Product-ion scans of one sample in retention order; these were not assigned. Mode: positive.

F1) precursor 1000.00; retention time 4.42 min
53.003(14);
53.039(12);
55.055(7);
70.066(48);
72.081(17);
72.938(7);
84.081(28);
86.097(24);
91.055(20);
93.070(18);
98.061(12);
98.985(18);
103.055(18);
107.050(6);
113.964(12);
121.065(100);
122.069(6);
125.071(11);
130.066(16);
136.076(7);
181.098(21);
195.093(10)

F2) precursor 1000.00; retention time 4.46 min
53.003(33);
53.039(22);
55.055(16);
70.066(98);
72.081(39);
72.938(22);
84.081(77);
86.097(37);
87.004(20);
90.948(17);
91.055(24);
93.070(20);
98.061(30);
98.985(47);
103.055(16);
113.964(39);
121.065(100);
125.071(22);
130.066(36);
181.098(65);
195.093(43);
285.124(22)

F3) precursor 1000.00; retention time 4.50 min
53.003(22);
53.039(17);
55.055(12);
70.066(81);
72.081(30);
72.938(18);
84.081(56);
86.097(42);
87.005(13);
91.055(25);
93.070(19);
98.061(21);
98.985(30);
103.055(16);
113.964(27);
121.066(100);
125.072(21);
130.066(19);
136.076(11);
181.098(51);
195.093(22);
285.125(11)

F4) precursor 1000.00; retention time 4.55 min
53.003(37);
53.039(18);
55.055(16);
70.066(100);
72.081(35);
72.938(26);
84.081(92);
85.065(25);
86.097(67);
87.005(16);
91.055(32);
93.071(17);
98.061(33);
98.985(46);
112.076(34);
113.964(36);
121.066(80);
125.072(17);
130.066(20);
181.098(37);
195.093(22);
197.166(30)

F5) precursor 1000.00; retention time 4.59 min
53.003(26);
53.039(17);
70.066(89);
72.045(16);
72.081(32);
84.081(100);
85.065(47);
86.097(97);
91.055(28);
93.070(14);
98.061(26);
98.985(38);
112.076(76);
113.108(17);
113.964(23);
121.066(71);
124.076(19);
141.103(16);
180.139(18);
181.098(24);
197.166(75);
225.161(20)

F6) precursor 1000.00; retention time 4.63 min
53.003(11);
69.071(11);
70.066(29);
72.081(10);
84.081(62);
85.040(9);
85.065(62);
86.097(74);
91.055(10);
98.061(11);
98.985(12);
112.076(93);
113.108(22);
121.066(21);
124.076(26);
141.103(23);
151.076(9);
152.144(12);
180.139(25);
197.166(100);
225.161(32);
243.172(15)

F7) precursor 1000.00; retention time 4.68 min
69.071(9);
70.066(17);
72.081(6);
84.081(49);
85.040(9);
85.065(61);
86.097(70);
91.055(8);
98.061(6);
98.985(7);
102.092(8);
112.076(97);
113.108(21);
121.066(18);
124.077(26);
141.103(24);
152.144(13);
180.139(26);
197.166(100);
198.169(9);
225.161(31);
243.172(14)

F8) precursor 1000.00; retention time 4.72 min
53.003(6);
69.071(10);
70.066(16);
84.081(49);
85.040(10);
85.065(61);
86.097(62);
91.055(6);
98.061(7);
98.985(10);
102.092(9);
112.076(94);
113.108(22);
121.066(11);
124.077(25);
141.103(22);
152.144(15);
180.139(26);
197.166(100);
198.169(8);
225.161(29);
243.172(13)

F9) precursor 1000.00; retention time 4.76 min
53.003(7);
69.071(9);
70.066(19);
84.081(52);
85.040(10);
85.065(64);
86.097(69);
91.055(6);
98.061(11);
98.985(8);
102.092(9);
112.077(98);
113.108(21);
121.066(12);
124.077(28);
141.103(24);
152.144(14);
180.140(24);
197.166(100);
198.170(8);
225.161(32);
243.172(12)

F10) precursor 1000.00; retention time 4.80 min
53.003(10);
69.071(13);
70.066(35);
72.081(9);
84.081(65);
85.065(62);
86.097(68);
91.055(10);
98.061(22);
98.985(15);
102.092(8);
112.077(98);
113.108(22);
113.964(8);
121.066(22);
124.077(27);
141.103(23);
152.144(11);
180.140(25);
197.166(100);
198.169(9);
225.161(26)

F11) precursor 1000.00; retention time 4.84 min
53.003(23);
69.071(14);
70.066(76);
72.081(15);
72.938(15);
84.081(93);
85.065(66);
86.097(84);
91.055(14);
98.061(42);
98.985(31);
112.077(100);
113.108(18);
113.964(23);
121.066(33);
124.076(29);
141.103(24);
152.144(12);
180.139(23);
181.077(17);
197.166(96);
225.161(25)

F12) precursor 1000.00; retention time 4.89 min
53.003(29);
69.071(13);
70.066(88);
72.081(16);
72.938(21);
84.081(100);
85.065(42);
86.097(65);
87.005(16);
91.055(26);
98.061(43);
98.985(39);
112.076(65);
113.964(34);
121.066(32);
124.076(18);
136.077(13);
137.108(13);
141.103(15);
181.077(48);
197.166(61);
225.161(16)

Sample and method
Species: Actinokineospora sp. EG49
MS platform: Q Exactive
Sample: method: Q Exactive; strain: EG49
Title: Actinokineospora EG49 elicitation
